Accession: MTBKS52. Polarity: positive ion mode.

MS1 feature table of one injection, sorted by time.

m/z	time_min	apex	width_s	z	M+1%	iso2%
523.292	11.49	1.8e1	4	-	-	-
533.364	11.49	1.6e1	2	-	-	-
507.282	11.49	1.3e1	5	-	-	-
100.015	11.49	1.0e1	10	-	-	-
596.316	11.50	1.0e1	3	-	-	-
515.327	11.51	9.1e0	4	-	-	-
115.972	11.52	3.0e1	4	-	-	-
333.251	11.53	3.5e1	7	-	-	-
489.267	11.53	1.1e1	4	-	-	-
336.270	11.53	1.2e1	3	-	-	-
287.632	11.53	9.1e0	5	-	-	-
337.280	11.54	2.4e1	4	-	-	-
141.992	11.55	1.6e1	6	-	-	-
184.990	11.57	2.9e1	21	-	-	-
115.966	11.57	2.0e1	3	-	-	-
279.241	11.57	1.1e1	4	-	-	-
113.967	11.58	4.4e1	23	-	-	-
186.967	11.58	3.7e1	7	-	-	-
113.017	11.58	1.6e1	6	-	-	-
470.236	11.58	1.1e1	7	-	-	-
469.243	11.58	4.6e1	11	-	-	-
143.965	11.58	2.9e1	13	-	-	-
839.503	11.58	1.9e1	6	-	-	-
100.012	11.58	1.2e1	6	-	-	-
130.012	11.59	1.4e1	4	-	-	-
537.311	11.60	4.5e1	10	-	-	-
111.522	11.60	3.1e1	43	-	-	-
153.986	11.60	1.1e1	5	-	-	-
158.005	11.61	1.8e1	3	-	-	-
287.129	11.61	1.5e1	7	-	-	-
412.216	11.61	1.3e1	10	-	-	-
182.971	11.62	1.9e1	7	-	-	-
243.216	11.63	1.3e1	5	-	-	-
288.635	11.63	1.2e1	7	-	-	-
143.963	11.64	2.1e1	4	-	-	-
145.960	11.64	1.3e1	4	-	-	-
137.967	11.64	9.1e0	11	-	-	-
280.249	11.64	9.1e0	3	-	-	-
412.208	11.64	2.0e1	4	-	-	-
111.986	11.64	1.5e1	3	-	-	-
101.072	11.64	1.3e1	11	-	-	-
130.972	11.65	2.3e1	22	-	-	-
169.981	11.66	1.1e1	9	-	-	-
840.497	11.66	1.0e1	4	-	-	-
571.255	11.66	9.9e0	7	-	-	-
839.519	11.67	1.5e1	2	-	-	-
158.009	11.68	1.5e1	4	-	-	-
111.983	11.68	1.1e1	4	-	-	-
141.967	11.69	4.4e1	9	-	-	-
597.307	11.69	1.1e1	5	-	-	-
532.351	11.69	4.6e1	6	1	29	-
139.995	11.69	3.8e1	4	-	-	-
184.992	11.69	2.5e1	3	-	-	-
569.238	11.69	1.6e1	5	-	-	-
115.970	11.70	2.6e1	7	-	-	-
497.314	11.70	1.9e1	7	-	-	-
569.250	11.70	1.4e1	8	-	-	-
573.248	11.70	1.0e1	5	-	-	-
532.358	11.71	4.4e1	8	1	30	-
261.231	11.71	4.1e1	6	-	-	-
286.128	11.71	1.1e1	5	-	-	-
515.337	11.71	1.1e1	3	-	-	-
143.964	11.72	2.9e1	13	-	-	-
568.245	11.72	2.3e1	11	-	-	-
309.219	11.72	1.1e1	3	-	-	-
243.898	11.73	1.2e1	3	-	-	-
145.962	11.73	1.0e1	7	-	-	-
111.986	11.75	1.4e1	5	-	-	-
597.320	11.75	1.3e1	6	-	-	-
125.968	11.75	1.0e1	7	-	-	-
279.238	11.75	3.3e1	10	-	-	-
100.013	11.75	1.2e1	3	-	-	-
159.971	11.75	9.1e0	3	-	-	-
489.271	11.76	1.7e1	4	-	-	-
140.999	11.77	2.1e1	4	-	-	-
144.984	11.78	9.5e0	3	-	-	-
128.957	11.79	2.9e1	18	-	-	-
839.518	11.80	1.9e1	5	-	-	-
156.997	11.80	1.2e1	4	-	-	-
337.283	11.80	2.1e1	4	1	37	-
241.892	11.80	2.0e1	20	-	-	-
130.012	11.80	1.3e1	15	-	-	-
102.014	11.80	9.1e0	4	-	-	-
489.259	11.82	2.3e1	8	-	-	-
223.999	11.82	1.2e1	3	-	-	-
113.968	11.83	4.7e1	23	-	-	-
130.969	11.83	2.4e1	6	-	-	-
507.282	11.83	1.4e1	8	-	-	-
100.013	11.83	1.1e1	9	-	-	-
158.006	11.84	1.6e1	11	-	-	-
101.075	11.84	1.1e1	6	-	-	-
139.992	11.85	5.0e1	15	-	-	-
279.236	11.85	3.3e1	5	-	-	-
496.345	11.85	2.6e1	4	-	-	-
522.291	11.86	4.9e1	7	-	-	-
165.992	11.86	1.5e1	9	-	-	-
184.991	11.89	3.7e1	19	-	-	-
154.998	11.89	1.5e1	7	-	-	-
157.000	11.89	1.1e1	7	-	-	-
111.987	11.91	1.4e1	6	-	-	-
142.996	11.91	1.1e1	4	-	-	-
101.510	11.92	1.1e1	5	-	-	-
182.964	11.93	1.9e1	5	-	-	-
165.985	11.94	1.2e1	4	-	-	-
410.360	11.95	2.1e1	3	-	-	-
572.440	11.95	1.6e1	6	-	-	-
529.428	11.96	1.5e1	3	-	-	-
336.290	11.96	1.5e1	5	-	-	-
424.358	11.97	1.6e1	5	-	-	-
440.365	11.97	3.6e1	6	-	-	-
445.318	11.97	2.3e1	5	-	-	-
140.964	11.97	1.1e1	6	-	-	-
186.971	11.98	3.6e1	5	-	-	-
579.285	11.98	1.5e1	4	1	27	-
112.962	11.99	1.1e1	5	-	-	-
117.965	12.00	1.2e1	9	-	-	-
139.994	12.01	3.8e1	4	-	-	-
840.508	12.02	1.6e1	10	-	-	-
111.523	12.02	3.5e1	30	-	-	-
313.245	12.02	2.5e1	4	-	-	-
471.263	12.02	1.8e1	4	-	-	-
468.391	12.02	1.5e1	6	-	-	-
223.991	12.02	1.5e1	12	-	-	-
441.370	12.02	9.4e0	5	-	-	-
140.998	12.03	2.3e1	12	-	-	-
445.327	12.03	1.9e1	3	-	-	-
507.279	12.03	1.7e1	8	-	-	-
454.388	12.04	1.5e1	6	-	-	-
352.317	12.04	1.1e1	5	-	-	-
125.972	12.04	1.0e1	5	-	-	-
117.963	12.05	1.3e1	5	-	-	-
101.072	12.05	1.1e1	5	-	-	-
572.446	12.06	2.3e1	5	-	-	-
402.293	12.06	1.2e1	7	1	42	-
841.518	12.06	1.1e1	6	-	-	-
497.354	12.07	2.8e1	3	-	-	-
528.419	12.07	2.7e1	14	-	-	-
511.388	12.07	1.0e1	3	-	-	-
159.970	12.07	1.0e1	4	-	-	-
542.433	12.07	1.0e1	5	-	-	-
579.297	12.08	3.1e1	7	-	-	-
371.283	12.08	1.9e1	6	-	-	-
100.014	12.08	1.1e1	12	-	-	-
327.249	12.08	9.1e0	8	-	-	-
424.363	12.08	2.7e1	8	-	-	-
112.519	12.08	2.1e1	21	-	-	-
401.290	12.09	4.3e1	5	-	-	-
128.954	12.09	2.4e1	16	-	-	-
616.469	12.09	9.5e0	5	-	-	-
454.298	12.10	4.9e1	7	-	-	-
113.018	12.10	2.1e1	21	-	-	-
381.342	12.11	1.2e1	3	-	-	-
484.395	12.12	4.7e1	3	-	-	-
313.245	12.12	2.4e1	4	-	-	-
158.005	12.12	1.7e1	10	-	-	-
485.392	12.12	1.6e1	4	-	-	-
349.298	12.12	1.5e1	2	-	-	-
156.993	12.12	1.3e1	6	-	-	-
137.970	12.12	1.3e1	7	-	-	-
440.364	12.13	4.8e1	6	-	-	-
379.313	12.13	3.9e1	10	-	-	-
367.337	12.13	1.6e1	5	-	-	-
111.985	12.13	1.6e1	2	-	-	-
337.290	12.13	1.5e1	4	-	-	-
445.323	12.13	3.3e1	3	-	-	-
291.260	12.14	2.3e1	10	-	-	-
415.303	12.14	2.0e1	4	-	-	-
154.997	12.14	1.4e1	5	-	-	-
580.296	12.14	1.1e1	4	-	-	-
145.954	12.15	1.4e1	5	-	-	-
322.298	12.15	1.4e1	4	-	-	-
397.344	12.15	1.0e1	3	-	-	-
357.267	12.16	4.9e1	14	-	-	-
184.989	12.16	3.4e1	5	-	-	-
839.517	12.16	2.8e1	9	-	-	-
141.000	12.16	2.5e1	3	-	-	-
141.991	12.16	1.6e1	5	-	-	-
130.014	12.16	1.0e1	7	-	-	-
497.344	12.19	4.2e1	8	-	-	-
117.962	12.19	1.4e1	8	-	-	-
243.889	12.19	1.3e1	3	-	-	-
182.975	12.19	2.8e1	5	-	-	-
371.285	12.19	2.2e1	7	-	-	-
241.887	12.19	1.8e1	3	-	-	-
158.010	12.20	1.6e1	7	-	-	-
335.277	12.21	2.3e1	5	-	-	-
223.994	12.21	1.4e1	7	-	-	-
169.985	12.22	1.1e1	8	-	-	-
101.069	12.22	9.1e0	7	-	-	-
445.322	12.23	1.0e1	3	-	-	-
313.914	12.23	1.0e1	5	-	-	-
523.375	12.24	1.2e1	7	-	-	-
336.312	12.24	1.2e1	3	-	-	-
140.998	12.24	2.4e1	9	-	-	-
349.300	12.24	1.7e1	3	-	-	-
117.969	12.24	1.2e1	4	-	-	-
115.969	12.25	2.9e1	27	-	-	-
128.952	12.26	1.9e1	7	-	-	-
155.003	12.26	1.4e1	4	-	-	-
522.362	12.27	3.3e1	11	-	-	-
243.897	12.27	1.5e1	6	-	-	-
371.283	12.27	1.4e1	3	-	-	-
141.965	12.28	4.7e1	28	-	-	-
597.318	12.28	1.1e1	4	-	-	-
101.510	12.28	9.1e0	3	-	-	-
579.297	12.30	3.8e1	9	-	-	-
597.304	12.30	1.3e1	4	-	-	-
158.008	12.31	1.8e1	15	-	-	-
223.994	12.33	1.9e1	10	-	-	-
896.417	12.33	1.0e1	5	-	-	-
154.995	12.34	1.5e1	6	-	-	-
895.428	12.34	1.2e1	14	-	-	-
130.973	12.35	2.0e1	10	-	-	-
897.433	12.35	1.0e1	4	-	-	-
496.342	12.35	1.0e1	3	-	-	-
113.968	12.39	4.3e1	16	-	-	-
140.964	12.40	1.3e1	7	-	-	-
113.019	12.40	2.2e1	5	-	-	-
128.958	12.40	2.1e1	5	-	-	-
856.549	12.41	1.0e1	4	-	-	-
841.522	12.42	1.0e1	4	-	-	-
840.503	12.44	2.1e1	9	-	-	-
335.266	12.44	1.5e1	7	-	-	-
130.014	12.44	1.1e1	4	-	-	-
556.453	12.45	1.3e1	5	-	-	-
101.011	12.45	1.0e1	9	-	-	-
523.370	12.46	1.9e1	4	-	-	-
130.972	12.46	1.7e1	11	-	-	-
893.430	12.46	1.3e1	5	-	-	-
243.890	12.47	1.8e1	7	-	-	-
137.970	12.47	1.3e1	3	-	-	-
165.991	12.48	2.2e1	17	-	-	-
126.973	12.49	1.0e1	4	-	-	-
433.248	12.49	9.1e0	8	-	-	-
143.967	12.51	3.9e1	5	-	-	-
154.969	12.51	1.6e1	4	-	-	-
158.012	12.51	1.2e1	5	-	-	-
440.371	12.51	9.1e0	5	-	-	-
140.957	12.51	1.2e1	7	-	-	-
897.436	12.52	1.2e1	5	-	-	-
141.961	12.53	3.4e1	7	-	-	-
856.528	12.53	2.0e1	6	-	-	-
141.986	12.56	2.5e1	7	-	-	-
839.506	12.57	3.9e1	13	-	-	-
241.889	12.60	1.8e1	6	-	-	-
163.997	12.61	1.1e1	6	-	-	-
113.967	12.62	3.6e1	61	-	-	-
128.953	12.62	1.9e1	7	-	-	-
512.425	12.62	1.6e1	7	-	-	-
839.513	12.62	4.3e1	5	-	-	-
149.027	12.63	2.2e1	7	-	-	-
856.529	12.64	1.7e1	4	-	-	-
140.951	12.64	1.3e1	5	-	-	-
158.968	12.65	4.8e1	10	-	-	-
184.990	12.65	4.5e1	26	-	-	-
141.962	12.65	4.4e1	6	-	-	-
165.990	12.65	1.4e1	4	-	-	-
145.961	12.67	1.6e1	3	-	-	-
857.539	12.68	1.4e1	7	-	-	-
468.400	12.69	1.8e1	3	-	-	-
154.969	12.69	1.5e1	7	-	-	-
451.357	12.69	1.0e1	4	-	-	-
140.961	12.70	1.4e1	5	-	-	-
473.352	12.71	2.5e1	6	-	-	-
128.956	12.73	1.9e1	6	-	-	-
100.013	12.73	1.3e1	28	-	-	-
897.427	12.73	1.3e1	4	-	-	-
893.428	12.73	1.2e1	9	-	-	-
145.958	12.74	2.3e1	6	-	-	-
139.030	12.74	9.1e0	5	-	-	-
241.890	12.75	1.9e1	6	-	-	-
101.511	12.76	1.2e1	6	-	-	-
101.071	12.76	1.2e1	10	-	-	-
140.997	12.77	2.7e1	8	-	-	-
857.541	12.78	1.1e1	4	-	-	-
115.968	12.79	3.2e1	25	-	-	-
130.970	12.79	1.4e1	6	-	-	-
338.280	12.79	1.3e1	5	-	-	-
144.991	12.79	1.2e1	5	-	-	-
243.892	12.79	2.0e1	6	-	-	-
158.010	12.79	1.3e1	5	-	-	-
468.400	12.80	1.4e1	5	-	-	-
141.963	12.81	3.6e1	17	-	-	-
429.325	12.81	2.7e1	4	-	-	-
363.316	12.82	1.5e1	4	-	-	-
153.966	12.82	9.1e0	6	-	-	-
840.516	12.83	2.6e1	8	-	-	-
125.981	12.83	1.2e1	4	-	-	-
142.996	12.83	9.4e0	8	-	-	-
840.504	12.84	2.3e1	5	-	-	-
137.969	12.84	1.3e1	7	-	-	-
154.973	12.85	2.2e1	11	-	-	-
407.341	12.85	1.5e1	5	-	-	-
158.968	12.87	4.4e1	10	-	-	-
223.992	12.87	2.4e1	18	-	-	-
897.435	12.87	1.6e1	4	-	-	-
141.000	12.88	3.3e1	29	-	-	-
145.957	12.88	1.6e1	7	-	-	-
337.284	12.89	3.3e1	4	-	-	-
385.296	12.89	2.1e1	19	-	-	-
408.371	12.89	1.2e1	5	-	-	-
178.997	12.90	1.1e1	3	-	-	-
126.969	12.91	1.0e1	4	-	-	-
841.500	12.93	1.7e1	7	-	-	-
857.537	12.95	1.0e1	5	-	-	-
895.416	12.97	2.4e1	5	-	-	-
165.993	12.97	1.8e1	7	-	-	-
138.977	12.97	1.4e1	6	-	-	-
130.972	12.97	1.1e1	4	-	-	-
243.892	13.00	2.1e1	4	-	-	-
140.958	13.00	1.3e1	7	-	-	-
112.520	13.01	2.8e1	43	-	-	-
840.511	13.01	2.8e1	11	-	-	-
128.953	13.01	1.5e1	4	-	-	-
142.997	13.01	1.3e1	6	-	-	-
101.010	13.01	1.0e1	7	-	-	-
245.883	13.01	1.0e1	4	-	-	-
337.279	13.02	4.4e1	15	-	-	-
130.970	13.02	1.1e1	3	-	-	-
429.327	13.03	1.2e1	5	-	-	-
117.965	13.03	1.0e1	4	-	-	-
165.991	13.04	1.5e1	5	-	-	-
895.436	13.05	2.7e1	8	-	-	-
241.888	13.05	2.2e1	7	-	-	-
158.968	13.06	4.2e1	11	-	-	-
143.967	13.06	4.1e1	3	-	-	-
340.357	13.06	2.3e1	3	-	-	-
897.394	13.06	1.3e1	5	-	-	-
100.013	13.07	1.5e1	12	-	-	-
165.987	13.08	1.8e1	4	-	-	-
531.407	13.10	1.9e1	5	-	-	-
141.961	13.11	2.9e1	4	-	-	-
896.440	13.12	1.6e1	6	-	-	-
856.539	13.12	1.5e1	3	-	-	-
385.301	13.12	1.3e1	10	-	-	-
145.961	13.12	2.5e1	8	-	-	-
840.497	13.12	2.3e1	3	-	-	-
101.074	13.12	1.4e1	9	-	-	-
111.985	13.12	1.0e1	4	-	-	-
313.913	13.13	9.9e0	4	-	-	-
145.958	13.15	2.1e1	4	-	-	-
531.400	13.16	1.9e1	4	-	-	-
165.996	13.17	2.1e1	5	-	-	-
897.414	13.17	1.8e1	4	-	-	-
570.464	13.17	9.1e0	5	-	-	-
896.451	13.17	1.6e1	4	-	-	-
128.958	13.17	1.3e1	10	-	-	-
243.889	13.18	2.7e1	6	-	-	-
223.997	13.18	2.4e1	16	-	-	-
117.964	13.18	1.1e1	4	-	-	-
101.507	13.18	9.1e0	5	-	-	-
182.968	13.20	3.2e1	3	-	-	-
839.500	13.21	4.7e1	8	1	54	-
141.965	13.21	3.2e1	13	-	-	-
158.003	13.21	1.3e1	3	-	-	-
895.437	13.23	2.6e1	6	-	-	-
145.963	13.23	1.3e1	5	-	-	-
284.921	13.23	1.5e1	5	-	-	-
142.991	13.24	1.8e1	4	-	-	-
141.989	13.25	3.5e1	8	-	-	-
840.519	13.25	3.1e1	9	-	-	-
128.951	13.25	1.7e1	2	-	-	-
182.973	13.26	3.2e1	4	-	-	-
223.992	13.26	2.2e1	3	-	-	-
896.438	13.26	1.4e1	3	-	-	-
313.914	13.28	1.6e1	4	-	-	-
245.889	13.28	1.5e1	4	-	-	-
140.997	13.28	3.7e1	5	-	-	-
243.890	13.28	2.6e1	3	-	-	-
137.968	13.28	1.6e1	9	-	-	-
241.889	13.29	2.4e1	9	-	-	-
337.276	13.30	2.0e1	6	-	-	-
158.965	13.31	3.7e1	7	1	19	-
145.958	13.31	2.0e1	6	-	-	-
101.072	13.31	1.5e1	4	-	-	-
114.016	13.31	1.3e1	8	-	-	-
113.017	13.32	3.5e1	37	-	-	-
857.543	13.32	1.0e1	5	-	-	-
144.989	13.33	1.5e1	12	-	-	-
340.361	13.34	1.5e1	5	-	-	-
839.512	13.34	4.7e1	11	-	-	-
141.001	13.35	3.0e1	4	-	-	-
141.985	13.36	2.8e1	5	-	-	-
245.886	13.36	1.5e1	3	-	-	-
130.971	13.36	1.2e1	5	-	-	-
417.249	13.37	2.0e1	4	-	-	-
165.988	13.37	1.6e1	6	-	-	-
101.072	13.38	1.3e1	2	-	-	-
531.404	13.38	1.0e1	6	-	-	-
491.276	13.39	1.4e1	3	-	-	-
856.534	13.39	1.4e1	12	-	-	-
337.283	13.40	2.7e1	12	-	-	-
178.994	13.40	1.0e1	3	-	-	-
138.973	13.40	9.1e0	4	-	-	-
840.517	13.41	3.2e1	4	1	38	-
186.980	13.41	3.0e1	5	-	-	-
465.274	13.42	2.6e1	4	-	-	-
284.916	13.42	1.7e1	10	-	-	-
128.954	13.43	1.4e1	4	-	-	-
165.990	13.44	1.7e1	5	-	-	-
